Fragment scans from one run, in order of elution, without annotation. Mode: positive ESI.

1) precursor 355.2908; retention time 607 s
* 80.9491 -> 4
* 90.9789 -> 12
* 353.2772 -> 4
* 355.2918 -> 100

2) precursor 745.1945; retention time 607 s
* 158.9675 -> 2
* 226.9582 -> 5
* 265.9669 -> 1
* 380.2564 -> 1
* 409.2738 -> 1
* 554.3853 -> 1
* 679.4658 -> 2
* 725.5177 -> 2
* 741.5677 -> 2
* 741.6137 -> 2
* 742.5292 -> 5
* 743.0267 -> 3
* 743.5735 -> 4
* 745.1976 -> 100

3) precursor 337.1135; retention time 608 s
* 267.1650 -> 3
* 335.1938 -> 15
* 337.1133 -> 100

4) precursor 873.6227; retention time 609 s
* 117.0944 -> 1
* 215.1496 -> 1
* 226.9578 -> 1
* 447.3062 -> 1
* 505.3481 -> 1
* 563.3866 -> 1
* 621.4344 -> 1
* 737.5192 -> 1
* 795.5594 -> 1
* 844.6035 -> 13
* 845.1035 -> 12
* 845.6049 -> 3
* 871.6215 -> 1
* 873.6246 -> 100

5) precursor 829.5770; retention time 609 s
* 158.9684 -> 3
* 216.9280 -> 5
* 226.9574 -> 11
* 420.8962 -> 3
* 447.3033 -> 2
* 621.4308 -> 3
* 802.9091 -> 4
* 803.2408 -> 13
* 803.5746 -> 9
* 803.9069 -> 8
* 804.2499 -> 4
* 826.5503 -> 2
* 827.5961 -> 3
* 829.5793 -> 100

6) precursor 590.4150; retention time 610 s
* 90.9797 -> 1
* 142.9427 -> 1
* 158.9687 -> 1
* 320.8720 -> 1
* 337.1126 -> 1
* 389.2611 -> 1
* 563.3920 -> 1
* 570.7292 -> 1
* 571.0651 -> 2
* 571.3992 -> 1
* 587.5650 -> 4
* 588.4189 -> 2
* 588.5657 -> 2
* 590.4152 -> 100

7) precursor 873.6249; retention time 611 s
* 117.0936 -> 1
* 226.9581 -> 1
* 233.1795 -> 1
* 389.2588 -> 1
* 447.3033 -> 1
* 505.3475 -> 1
* 563.3898 -> 1
* 621.4313 -> 1
* 679.4745 -> 1
* 737.5135 -> 1
* 844.6041 -> 3
* 845.1031 -> 2
* 845.6017 -> 1
* 873.6248 -> 100

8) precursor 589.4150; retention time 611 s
* 186.1303 -> 5
* 216.9284 -> 4
* 320.8747 -> 4
* 380.2560 -> 7
* 389.2552 -> 7
* 409.2786 -> 5
* 438.3036 -> 6
* 505.3524 -> 4
* 563.3909 -> 6
* 570.7300 -> 7
* 571.0689 -> 8
* 585.8854 -> 5
* 587.5594 -> 32
* 589.4095 -> 100

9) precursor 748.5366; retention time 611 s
* 216.9259 -> 1
* 226.9571 -> 3
* 744.8629 -> 60
* 745.0107 -> 2
* 745.0324 -> 2
* 745.1984 -> 100
* 745.2924 -> 2
* 745.5307 -> 76
* 745.8666 -> 32
* 746.0064 -> 1
* 746.1996 -> 18
* 746.5342 -> 7
* 746.8794 -> 1
* 748.5323 -> 28

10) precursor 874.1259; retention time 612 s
* 447.3046 -> 1
* 505.3499 -> 1
* 563.3889 -> 1
* 621.4329 -> 1
* 679.4748 -> 1
* 737.5187 -> 1
* 844.6039 -> 1
* 845.1081 -> 1
* 872.6165 -> 9
* 874.1262 -> 100

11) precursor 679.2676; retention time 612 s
* 158.9691 -> 2
* 226.9561 -> 4
* 243.1070 -> 2
* 337.1143 -> 43
* 338.1162 -> 14
* 339.1219 -> 1
* 365.1449 -> 100
* 366.1493 -> 20
* 367.1533 -> 3
* 368.1559 -> 1
* 676.4987 -> 3
* 676.9864 -> 2
* 677.4687 -> 3

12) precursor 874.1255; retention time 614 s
* 447.3024 -> 1
* 505.3476 -> 1
* 563.3894 -> 1
* 679.4744 -> 1
* 737.5183 -> 1
* 872.6159 -> 8
* 874.1255 -> 100

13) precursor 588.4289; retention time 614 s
* 117.0946 -> 47
* 313.2037 -> 45
* 331.2181 -> 31
* 371.2481 -> 32
* 389.2617 -> 63
* 409.2851 -> 33
* 447.3013 -> 100
* 496.3383 -> 34
* 505.3431 -> 57
* 563.3865 -> 64

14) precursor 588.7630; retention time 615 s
* 380.2555 -> 52
* 389.2604 -> 80
* 438.2998 -> 47
* 447.3044 -> 100
* 467.3195 -> 55
* 505.3472 -> 82
* 563.3890 -> 67
* 564.3912 -> 41

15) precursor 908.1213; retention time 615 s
* 226.9574 -> 2
* 872.6155 -> 5
* 873.1200 -> 5
* 873.6241 -> 100
* 874.1269 -> 79
* 874.6280 -> 44
* 875.1288 -> 19
* 875.6281 -> 6
* 876.1235 -> 1

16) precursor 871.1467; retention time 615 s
* 117.0941 -> 61
* 157.1068 -> 44
* 175.1367 -> 51
* 186.1291 -> 63
* 389.2595 -> 72
* 447.3022 -> 86
* 505.3462 -> 83
* 563.3901 -> 95
* 564.3921 -> 38
* 621.4316 -> 95
* 679.4760 -> 80
* 737.5192 -> 100
* 738.5212 -> 43
* 795.5593 -> 55

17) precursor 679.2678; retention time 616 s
* 158.9668 -> 2
* 216.9289 -> 1
* 226.9595 -> 3
* 243.1028 -> 2
* 337.1129 -> 40
* 338.1165 -> 10
* 339.1160 -> 2
* 365.1451 -> 100
* 366.1476 -> 21
* 367.1551 -> 4
* 590.0788 -> 2
* 676.4637 -> 2
* 676.5113 -> 2
* 677.4960 -> 3

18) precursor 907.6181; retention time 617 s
* 226.9573 -> 3
* 362.9341 -> 1
* 430.9256 -> 1
* 872.6111 -> 5
* 873.1193 -> 4
* 873.4650 -> 1
* 873.6248 -> 100
* 874.1262 -> 98
* 874.6288 -> 58
* 875.1299 -> 23
* 875.6301 -> 6
* 876.1307 -> 2

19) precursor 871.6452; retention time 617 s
* 117.0938 -> 64
* 157.1078 -> 39
* 175.1383 -> 50
* 186.1290 -> 52
* 389.2598 -> 53
* 447.3034 -> 76
* 505.3466 -> 83
* 563.3906 -> 93
* 621.4328 -> 100
* 679.4726 -> 81
* 737.5196 -> 81
* 738.5255 -> 38
* 795.5589 -> 51
* 853.5994 -> 48

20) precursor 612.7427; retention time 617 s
* 90.9772 -> 3
* 216.9278 -> 4
* 226.9572 -> 4
* 589.4067 -> 6
* 589.7441 -> 5
* 590.0798 -> 95
* 590.4150 -> 100
* 590.7486 -> 52
* 591.0805 -> 23
* 591.4240 -> 10
* 609.4292 -> 7
* 609.7604 -> 13
* 610.1000 -> 6
* 610.4420 -> 5

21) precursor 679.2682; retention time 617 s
* 90.9789 -> 2
* 226.9545 -> 3
* 337.1126 -> 52
* 338.1157 -> 13
* 339.1188 -> 2
* 365.0425 -> 2
* 365.1451 -> 100
* 366.1469 -> 22
* 590.0723 -> 2
* 590.4157 -> 2
* 676.4825 -> 3
* 676.9667 -> 1
* 677.4660 -> 5
* 677.5150 -> 4

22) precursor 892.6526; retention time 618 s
* 117.0941 -> 100
* 157.1075 -> 68
* 157.1268 -> 49
* 175.1377 -> 74
* 186.1290 -> 60
* 389.2613 -> 69
* 447.3047 -> 87
* 505.3462 -> 70
* 563.3884 -> 74
* 621.4322 -> 59
* 679.4761 -> 64
* 737.5190 -> 56
* 795.5610 -> 49
* 858.6060 -> 42

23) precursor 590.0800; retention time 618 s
* 447.3038 -> 1
* 590.0798 -> 100

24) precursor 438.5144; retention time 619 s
* 435.2758 -> 4
* 438.5137 -> 100

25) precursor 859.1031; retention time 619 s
* 157.1068 -> 2
* 186.1312 -> 2
* 226.9561 -> 5
* 389.2599 -> 3
* 447.3036 -> 4
* 505.3432 -> 4
* 563.3906 -> 4
* 621.4338 -> 3
* 679.4758 -> 3
* 737.5203 -> 3
* 853.6016 -> 2
* 855.6691 -> 3
* 857.5881 -> 4
* 859.1014 -> 100

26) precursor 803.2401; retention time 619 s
* 158.9662 -> 3
* 218.9254 -> 2
* 226.9576 -> 17
* 265.9679 -> 3
* 438.2971 -> 2
* 496.3480 -> 2
* 745.1926 -> 5
* 745.5327 -> 2
* 799.5524 -> 5
* 799.9724 -> 2
* 800.5683 -> 4
* 801.5535 -> 7
* 801.6238 -> 32
* 803.2394 -> 100

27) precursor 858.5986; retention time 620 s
* 117.0948 -> 4
* 157.1278 -> 3
* 175.1368 -> 3
* 226.9580 -> 7
* 389.2553 -> 3
* 447.2988 -> 4
* 505.3490 -> 2
* 563.3923 -> 4
* 621.4281 -> 2
* 679.4733 -> 4
* 853.6011 -> 2
* 855.6758 -> 3
* 856.9438 -> 2
* 858.6008 -> 100

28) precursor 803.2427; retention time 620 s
* 158.9678 -> 4
* 216.9251 -> 4
* 226.9568 -> 11
* 744.8660 -> 3
* 745.1902 -> 5
* 745.5428 -> 4
* 787.7924 -> 3
* 788.0431 -> 3
* 799.2980 -> 4
* 799.5464 -> 8
* 800.5629 -> 3
* 801.5562 -> 9
* 801.6220 -> 36
* 803.2402 -> 100

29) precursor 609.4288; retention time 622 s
* 129.9909 -> 1
* 158.9672 -> 2
* 226.9588 -> 1
* 265.9705 -> 1
* 337.1121 -> 1
* 409.2732 -> 1
* 447.3025 -> 1
* 505.3471 -> 1
* 590.0777 -> 8
* 590.4123 -> 7
* 590.7473 -> 3
* 591.0724 -> 1
* 607.5355 -> 1
* 609.4280 -> 100

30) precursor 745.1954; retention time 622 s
* 158.9651 -> 1
* 226.9564 -> 3
* 265.9715 -> 2
* 270.9839 -> 1
* 389.2614 -> 1
* 409.2748 -> 1
* 438.2984 -> 1
* 447.3056 -> 1
* 467.3188 -> 1
* 525.3548 -> 1
* 729.5038 -> 1
* 737.5129 -> 1
* 743.5287 -> 1
* 745.1967 -> 100

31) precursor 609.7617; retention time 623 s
* 158.9699 -> 1
* 226.9557 -> 1
* 409.2844 -> 1
* 438.2971 -> 1
* 447.3043 -> 1
* 505.3456 -> 1
* 590.0806 -> 3
* 590.4138 -> 2
* 590.7508 -> 1
* 608.1738 -> 1
* 609.7618 -> 100

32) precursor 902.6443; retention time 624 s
* 117.0932 -> 1
* 186.1302 -> 1
* 226.9561 -> 1
* 389.2637 -> 1
* 447.3017 -> 1
* 505.3478 -> 1
* 563.3833 -> 1
* 621.4325 -> 1
* 737.5181 -> 1
* 873.6232 -> 5
* 874.1267 -> 3
* 874.6223 -> 1
* 900.6389 -> 1
* 902.6438 -> 100

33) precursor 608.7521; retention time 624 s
* 129.9926 -> 2
* 226.9554 -> 6
* 265.9693 -> 6
* 389.2619 -> 3
* 447.3022 -> 3
* 467.3209 -> 3
* 496.3303 -> 3
* 503.3315 -> 2
* 505.3440 -> 4
* 563.3895 -> 5
* 590.0784 -> 5
* 590.4177 -> 4
* 605.4456 -> 3
* 608.7549 -> 100

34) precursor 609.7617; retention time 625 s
* 389.2572 -> 1
* 409.2777 -> 1
* 447.3025 -> 1
* 505.3472 -> 1
* 563.3945 -> 1
* 590.0749 -> 1
* 609.7612 -> 100

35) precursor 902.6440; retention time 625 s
* 117.0933 -> 1
* 186.1281 -> 1
* 226.9568 -> 1
* 389.2592 -> 1
* 447.3038 -> 1
* 505.3441 -> 1
* 563.3901 -> 1
* 621.4327 -> 1
* 679.4696 -> 1
* 737.5207 -> 1
* 795.5635 -> 1
* 873.6203 -> 2
* 874.1288 -> 1
* 902.6441 -> 100

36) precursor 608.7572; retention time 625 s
* 129.9912 -> 3
* 226.9564 -> 4
* 265.9697 -> 3
* 380.2575 -> 3
* 389.2596 -> 4
* 409.2796 -> 3
* 438.2992 -> 3
* 447.3053 -> 4
* 467.3213 -> 3
* 505.3430 -> 4
* 563.3853 -> 4
* 590.0833 -> 3
* 605.4329 -> 2
* 608.7553 -> 100

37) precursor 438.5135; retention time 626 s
* 437.2495 -> 9
* 438.2434 -> 3
* 438.5145 -> 100

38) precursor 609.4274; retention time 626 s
* 447.3027 -> 1
* 609.4269 -> 100

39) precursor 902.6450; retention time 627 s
* 447.3042 -> 1
* 505.3453 -> 1
* 563.3874 -> 1
* 621.4321 -> 1
* 679.4747 -> 1
* 737.5186 -> 1
* 902.6449 -> 100

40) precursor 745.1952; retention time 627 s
* 117.0946 -> 1
* 129.9904 -> 1
* 158.9695 -> 1
* 216.9300 -> 1
* 226.9567 -> 3
* 265.9695 -> 2
* 389.2560 -> 1
* 438.2994 -> 1
* 447.3056 -> 1
* 467.3213 -> 1
* 679.4806 -> 1
* 737.5186 -> 1
* 743.5145 -> 2
* 745.1956 -> 100

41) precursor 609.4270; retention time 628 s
* 608.7549 -> 5
* 609.0894 -> 6
* 609.2493 -> 1
* 609.4269 -> 93
* 609.6060 -> 1
* 609.7612 -> 100

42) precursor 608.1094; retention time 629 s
* 117.0944 -> 32
* 331.2185 -> 27
* 380.2560 -> 37
* 389.2604 -> 77
* 409.2772 -> 49
* 438.2990 -> 35
* 438.8005 -> 36
* 447.3022 -> 100
* 467.3215 -> 42
* 467.8202 -> 34
* 496.3382 -> 49
* 505.3448 -> 64
* 563.3857 -> 71
* 605.4446 -> 28

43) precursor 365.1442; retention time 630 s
* 90.9784 -> 64
* 158.9676 -> 39
* 161.0268 -> 4
* 226.9585 -> 16
* 363.2126 -> 5
* 365.1454 -> 100

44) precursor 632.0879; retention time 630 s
* 90.9772 -> 2
* 158.9678 -> 7
* 226.9565 -> 19
* 608.7558 -> 3
* 609.0897 -> 3
* 609.4265 -> 89
* 609.7607 -> 100
* 610.0953 -> 62
* 610.4306 -> 24
* 610.7625 -> 6
* 628.7727 -> 5
* 629.1074 -> 6
* 629.4423 -> 4
* 629.7770 -> 2

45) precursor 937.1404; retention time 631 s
* 226.9567 -> 1
* 901.6348 -> 3
* 902.1376 -> 2
* 902.6437 -> 100
* 902.7893 -> 1
* 903.1453 -> 84
* 903.6465 -> 52
* 904.1493 -> 22
* 904.6496 -> 7
* 905.1543 -> 2

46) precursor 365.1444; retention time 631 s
* 90.9786 -> 61
* 158.9669 -> 31
* 161.0237 -> 4
* 163.0767 -> 3
* 226.9572 -> 11
* 243.1045 -> 4
* 363.2213 -> 3
* 365.1441 -> 100

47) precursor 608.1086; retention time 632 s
* 117.0926 -> 48
* 175.1390 -> 35
* 226.9573 -> 56
* 371.2509 -> 32
* 380.2553 -> 38
* 389.2594 -> 99
* 409.2785 -> 55
* 438.2961 -> 63
* 447.3040 -> 100
* 467.3203 -> 60
* 496.3427 -> 58
* 505.3443 -> 96
* 563.3875 -> 94
* 564.3880 -> 42

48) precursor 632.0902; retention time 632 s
* 90.9796 -> 2
* 158.9684 -> 9
* 226.9571 -> 19
* 609.4265 -> 87
* 609.6508 -> 2
* 609.7626 -> 100
* 610.0956 -> 63
* 610.4280 -> 28
* 610.7596 -> 9
* 611.1010 -> 2
* 628.7756 -> 16
* 629.1101 -> 18
* 629.4424 -> 11
* 629.7778 -> 5

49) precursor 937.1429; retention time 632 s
* 226.9573 -> 2
* 901.6346 -> 2
* 902.1427 -> 2
* 902.6434 -> 100
* 903.1458 -> 87
* 903.6473 -> 49
* 904.1495 -> 21
* 904.6465 -> 7
* 905.1471 -> 2
* 914.1447 -> 1
* 933.1668 -> 1

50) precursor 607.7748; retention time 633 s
* 117.0944 -> 44
* 226.9572 -> 46
* 331.2168 -> 52
* 351.2333 -> 37
* 380.2556 -> 38
* 389.2607 -> 88
* 409.2742 -> 63
* 409.7768 -> 48
* 438.2986 -> 75
* 447.3028 -> 93
* 467.3168 -> 60
* 496.3399 -> 49
* 505.3431 -> 72
* 563.3860 -> 100

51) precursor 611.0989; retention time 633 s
* 608.7526 -> 1
* 609.0894 -> 2
* 609.4265 -> 100
* 611.0971 -> 2

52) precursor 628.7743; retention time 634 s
* 90.9780 -> 3
* 158.9685 -> 3
* 218.9255 -> 3
* 226.9577 -> 8
* 317.1828 -> 4
* 365.1466 -> 2
* 609.0806 -> 2
* 609.3074 -> 3
* 609.4277 -> 100
* 609.7632 -> 82
* 610.0958 -> 44
* 610.4335 -> 15
* 610.7675 -> 3
* 628.7752 -> 82

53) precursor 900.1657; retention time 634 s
* 117.0942 -> 58
* 157.1256 -> 47
* 175.1373 -> 52
* 186.1276 -> 51
* 226.9550 -> 46
* 389.2573 -> 46
* 447.3042 -> 65
* 505.3467 -> 95
* 563.3886 -> 80
* 621.4302 -> 68
* 679.4742 -> 77
* 680.4808 -> 43
* 737.5171 -> 100
* 795.5538 -> 63

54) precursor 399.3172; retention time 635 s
* 129.9911 -> 10
* 379.3267 -> 2
* 397.3012 -> 4
* 399.3172 -> 100

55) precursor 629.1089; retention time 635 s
* 158.9682 -> 2
* 218.9237 -> 2
* 226.9569 -> 5
* 317.1780 -> 3
* 438.2979 -> 2
* 447.3016 -> 1
* 609.4253 -> 50
* 609.6389 -> 2
* 609.7606 -> 43
* 610.0969 -> 23
* 610.4318 -> 7
* 610.7628 -> 2
* 627.4335 -> 2
* 629.1087 -> 100

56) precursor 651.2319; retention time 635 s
* 226.9587 -> 3
* 243.9459 -> 2
* 337.1122 -> 100
* 338.1158 -> 20
* 339.1174 -> 3
* 609.4283 -> 3
* 609.7620 -> 3
* 610.0875 -> 2
* 628.0997 -> 2
* 628.7750 -> 8
* 629.1057 -> 8
* 629.4411 -> 4
* 629.7764 -> 2
* 648.4543 -> 1

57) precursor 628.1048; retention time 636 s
* 158.9669 -> 14
* 216.9271 -> 12
* 218.9243 -> 8
* 226.9563 -> 23
* 317.1765 -> 7
* 447.2991 -> 5
* 467.3219 -> 4
* 609.4242 -> 80
* 609.7604 -> 70
* 610.0963 -> 29
* 610.4313 -> 9
* 621.4338 -> 4
* 625.4496 -> 8
* 628.1006 -> 100

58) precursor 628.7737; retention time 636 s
* 90.9787 -> 1
* 158.9673 -> 1
* 216.9281 -> 1
* 218.9241 -> 1
* 226.9567 -> 1
* 317.1794 -> 1
* 467.3244 -> 1
* 505.3425 -> 1
* 609.4259 -> 12
* 609.7601 -> 11
* 610.0951 -> 7
* 610.4266 -> 1
* 610.7555 -> 1
* 628.7734 -> 100

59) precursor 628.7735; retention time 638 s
* 226.9557 -> 1
* 609.4241 -> 3
* 609.7610 -> 2
* 610.0927 -> 1
* 628.7732 -> 100

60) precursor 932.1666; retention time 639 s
* 117.0910 -> 1
* 186.1267 -> 1
* 226.9569 -> 1
* 621.4299 -> 1
* 679.4712 -> 1
* 737.5151 -> 1
* 795.5583 -> 1
* 853.6082 -> 1
* 902.6460 -> 6
* 903.1465 -> 4
* 903.6497 -> 2
* 930.5294 -> 1
* 930.6548 -> 14
* 932.1652 -> 100

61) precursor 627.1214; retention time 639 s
* 158.9678 -> 42
* 216.9285 -> 76
* 226.9561 -> 100
* 380.2567 -> 27
* 389.2585 -> 31
* 438.3006 -> 44
* 438.8036 -> 26
* 447.3051 -> 46
* 467.3196 -> 39
* 505.3543 -> 29
* 563.3879 -> 43
* 609.4250 -> 41
* 609.7659 -> 40
* 621.4360 -> 64

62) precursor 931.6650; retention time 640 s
* 117.0924 -> 1
* 186.1282 -> 1
* 226.9550 -> 1
* 447.2993 -> 1
* 505.3390 -> 1
* 563.3889 -> 1
* 621.4276 -> 1
* 679.4725 -> 1
* 795.5618 -> 1
* 902.6461 -> 2
* 903.1451 -> 1
* 929.6786 -> 1
* 931.6641 -> 100

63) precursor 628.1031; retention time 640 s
* 117.0926 -> 2
* 158.9684 -> 3
* 216.9278 -> 4
* 226.9573 -> 4
* 389.2592 -> 4
* 409.2738 -> 4
* 438.2953 -> 3
* 447.3009 -> 4
* 467.3199 -> 4
* 505.3473 -> 3
* 563.3893 -> 4
* 609.4278 -> 3
* 621.4240 -> 5
* 628.1006 -> 100

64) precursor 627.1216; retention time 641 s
* 158.9671 -> 46
* 186.1286 -> 32
* 216.9269 -> 69
* 226.9549 -> 100
* 380.2571 -> 33
* 389.2556 -> 53
* 409.2778 -> 38
* 438.2935 -> 33
* 447.3038 -> 67
* 467.3169 -> 47
* 496.3380 -> 33
* 505.3445 -> 46
* 563.3845 -> 49
* 621.4272 -> 55

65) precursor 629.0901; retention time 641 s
* 447.2883 -> 1
* 629.0904 -> 100

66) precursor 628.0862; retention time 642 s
* 216.9208 -> 4
* 226.9501 -> 5
* 331.2051 -> 3
* 380.2469 -> 4
* 389.2478 -> 7
* 409.2633 -> 4
* 438.2847 -> 5
* 447.2878 -> 8
* 467.3050 -> 5
* 496.3256 -> 3
* 505.3303 -> 6
* 563.3712 -> 5
* 621.4133 -> 6
* 628.0840 -> 100

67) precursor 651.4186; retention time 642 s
* 158.9631 -> 1
* 226.9488 -> 3
* 337.1026 -> 77
* 338.1058 -> 17
* 339.1090 -> 2
* 628.0844 -> 5
* 628.4188 -> 3
* 628.7557 -> 81
* 629.0904 -> 100
* 629.4257 -> 63
* 629.7590 -> 26
* 630.0944 -> 8
* 630.4321 -> 2
* 648.4381 -> 3

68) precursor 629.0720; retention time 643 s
* 447.2755 -> 1
* 629.0717 -> 100

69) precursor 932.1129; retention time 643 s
* 505.3158 -> 1
* 679.4359 -> 1
* 930.6039 -> 4
* 932.1124 -> 100

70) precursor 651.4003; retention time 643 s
* 226.9442 -> 3
* 337.0926 -> 62
* 338.0956 -> 15
* 339.0980 -> 3
* 628.0679 -> 3
* 628.4022 -> 4
* 628.7375 -> 82
* 629.0724 -> 100
* 629.4074 -> 62
* 629.7426 -> 24
* 630.0739 -> 8
* 630.4114 -> 2
* 648.0851 -> 2
* 648.4171 -> 2

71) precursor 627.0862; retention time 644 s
* 117.0865 -> 40
* 216.9156 -> 38
* 226.9434 -> 89
* 331.1974 -> 39
* 380.2322 -> 58
* 389.2358 -> 100
* 409.2524 -> 62
* 438.2704 -> 70
* 447.2755 -> 93
* 467.2932 -> 54
* 496.3146 -> 50
* 505.3163 -> 82
* 563.3554 -> 66
* 621.3951 -> 78

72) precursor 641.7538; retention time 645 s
* 117.0861 -> 36
* 313.1864 -> 28
* 331.1967 -> 33
* 389.2351 -> 74
* 409.2527 -> 32
* 438.2722 -> 27
* 447.2761 -> 94
* 448.2806 -> 33
* 505.3129 -> 100
* 506.3207 -> 28
* 563.3567 -> 87
* 621.3932 -> 76
* 622.3978 -> 31
* 639.3755 -> 43

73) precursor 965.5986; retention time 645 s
* 226.9433 -> 4
* 930.5991 -> 2
* 931.1011 -> 2
* 931.4194 -> 1
* 931.6074 -> 100
* 931.8967 -> 2
* 931.9692 -> 3
* 932.1088 -> 96
* 932.3412 -> 1
* 932.4339 -> 1
* 932.6099 -> 62
* 933.1112 -> 31
* 933.6088 -> 7
* 934.1154 -> 2

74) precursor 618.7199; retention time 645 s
* 313.1841 -> 32
* 351.2104 -> 45
* 371.2267 -> 32
* 380.2297 -> 47
* 389.2348 -> 53
* 409.2492 -> 76
* 409.7526 -> 33
* 438.2703 -> 76
* 447.2743 -> 66
* 467.2926 -> 78
* 496.3114 -> 45
* 496.8112 -> 32
* 525.3295 -> 34
* 618.7208 -> 100

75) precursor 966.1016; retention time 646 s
* 226.9431 -> 4
* 352.8821 -> 1
* 362.9120 -> 2
* 420.8681 -> 2
* 931.3504 -> 1
* 931.4686 -> 2
* 931.6074 -> 100
* 932.1079 -> 93
* 932.2247 -> 1
* 932.6110 -> 51
* 933.1107 -> 24
* 933.6087 -> 8
* 934.1152 -> 2

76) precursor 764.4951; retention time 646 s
* 158.9583 -> 4
* 216.9142 -> 7
* 226.9428 -> 12
* 354.8799 -> 2
* 362.9135 -> 2
* 467.2942 -> 2
* 629.0695 -> 3
* 629.4001 -> 2
* 728.9550 -> 2
* 744.8139 -> 2
* 745.1652 -> 2
* 761.4847 -> 2
* 762.4749 -> 2
* 764.4965 -> 100

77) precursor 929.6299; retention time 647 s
* 157.1157 -> 38
* 175.1259 -> 42
* 186.1186 -> 40
* 215.1364 -> 42
* 389.2336 -> 51
* 447.2778 -> 41
* 505.3124 -> 64
* 563.3508 -> 69
* 621.3916 -> 100
* 679.4252 -> 94
* 737.4666 -> 80
* 795.5074 -> 54
* 853.5527 -> 40
* 911.5879 -> 45

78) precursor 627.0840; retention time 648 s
* 175.1255 -> 38
* 216.9149 -> 53
* 226.9435 -> 94
* 389.2368 -> 83
* 409.2504 -> 69
* 438.2702 -> 64
* 447.2744 -> 86
* 467.2939 -> 53
* 467.7975 -> 41
* 496.3126 -> 38
* 505.3143 -> 100
* 525.3309 -> 35
* 563.3548 -> 66
* 621.3928 -> 68

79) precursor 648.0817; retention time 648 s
* 158.9599 -> 1
* 226.9428 -> 2
* 337.0918 -> 46
* 338.0954 -> 8
* 628.0587 -> 1
* 628.4075 -> 1
* 628.7359 -> 100
* 628.9766 -> 2
* 629.0701 -> 90
* 629.4047 -> 53
* 629.5649 -> 1
* 629.7374 -> 23
* 630.0740 -> 5
* 648.0830 -> 41

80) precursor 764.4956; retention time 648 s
* 158.9583 -> 4
* 216.9153 -> 6
* 218.9139 -> 3
* 226.9436 -> 12
* 352.8835 -> 2
* 354.8835 -> 1
* 422.8627 -> 1
* 447.2728 -> 1
* 467.2864 -> 2
* 628.7328 -> 2
* 629.4181 -> 2
* 744.8340 -> 2
* 745.4741 -> 2
* 764.4969 -> 100

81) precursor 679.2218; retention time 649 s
* 90.9718 -> 1
* 158.9570 -> 4
* 216.9137 -> 3
* 226.9429 -> 6
* 337.0914 -> 52
* 338.0950 -> 13
* 365.1226 -> 100
* 366.1250 -> 26
* 367.1283 -> 3
* 628.7375 -> 3
* 629.0667 -> 2
* 647.7455 -> 2
* 648.0852 -> 3
* 677.4322 -> 4

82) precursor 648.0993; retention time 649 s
* 158.9616 -> 3
* 226.9514 -> 3
* 337.1021 -> 78
* 338.1047 -> 11
* 621.4022 -> 1
* 628.4161 -> 1
* 628.7537 -> 100
* 628.8559 -> 2
* 628.9638 -> 1
* 629.0887 -> 90
* 629.4244 -> 53
* 629.7571 -> 21
* 630.0917 -> 5
* 648.1016 -> 98

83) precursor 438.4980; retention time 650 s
* 90.9764 -> 2
* 435.2756 -> 2
* 438.4987 -> 100

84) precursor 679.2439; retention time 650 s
* 158.9621 -> 2
* 216.9220 -> 4
* 226.9489 -> 5
* 243.0972 -> 2
* 337.1007 -> 44
* 338.1046 -> 11
* 365.1329 -> 100
* 366.1354 -> 19
* 367.1391 -> 2
* 628.7590 -> 3
* 629.0941 -> 2
* 629.4382 -> 2
* 647.4230 -> 2
* 677.4548 -> 6

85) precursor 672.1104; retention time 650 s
* 158.9625 -> 15
* 226.9501 -> 21
* 265.9562 -> 12
* 628.7560 -> 58
* 629.0883 -> 66
* 629.4217 -> 34
* 629.7584 -> 15
* 647.4246 -> 31
* 647.7617 -> 33
* 648.0994 -> 70
* 648.4369 -> 100
* 648.7698 -> 45
* 649.1075 -> 23
* 672.1076 -> 74

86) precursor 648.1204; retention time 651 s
* 158.9668 -> 1
* 226.9557 -> 1
* 337.1112 -> 33
* 338.1141 -> 4
* 380.2533 -> 1
* 447.3000 -> 1
* 496.3356 -> 1
* 563.3852 -> 1
* 628.7731 -> 25
* 629.1069 -> 25
* 629.4396 -> 14
* 629.7740 -> 5
* 630.1066 -> 1
* 648.1204 -> 100

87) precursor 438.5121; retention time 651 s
* 129.9867 -> 2
* 436.2992 -> 3
* 438.5115 -> 100

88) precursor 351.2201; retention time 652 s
* 90.9792 -> 5
* 333.2129 -> 10
* 349.2001 -> 20
* 351.2217 -> 100

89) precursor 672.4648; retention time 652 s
* 158.9673 -> 5
* 226.9545 -> 10
* 265.9676 -> 8
* 628.7737 -> 17
* 629.1095 -> 15
* 629.4390 -> 10
* 647.4540 -> 18
* 647.7870 -> 18
* 648.1194 -> 100
* 648.4547 -> 96
* 648.7881 -> 48
* 649.1245 -> 17
* 649.4570 -> 6
* 672.4626 -> 31

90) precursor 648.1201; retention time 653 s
* 337.1115 -> 14
* 338.1148 -> 2
* 380.2550 -> 1
* 389.2546 -> 1
* 621.4260 -> 1
* 628.7722 -> 7
* 629.1077 -> 7
* 629.4404 -> 4
* 629.7748 -> 1
* 648.1198 -> 100

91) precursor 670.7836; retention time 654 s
* 158.9678 -> 4
* 226.9564 -> 9
* 265.9694 -> 3
* 628.7710 -> 5
* 629.1080 -> 4
* 629.4303 -> 3
* 647.4464 -> 13
* 647.7841 -> 15
* 648.1208 -> 100
* 648.4546 -> 97
* 648.7883 -> 78
* 649.1239 -> 32
* 649.4601 -> 12
* 651.7095 -> 3

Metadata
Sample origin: Homo sapiens
Acquired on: impact
Study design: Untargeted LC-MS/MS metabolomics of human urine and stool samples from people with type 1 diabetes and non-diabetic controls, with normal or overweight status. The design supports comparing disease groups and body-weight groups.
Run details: method: C18 RP-UHPLC, positive mode, Bruker Maxis Impact; material: Stool
Project: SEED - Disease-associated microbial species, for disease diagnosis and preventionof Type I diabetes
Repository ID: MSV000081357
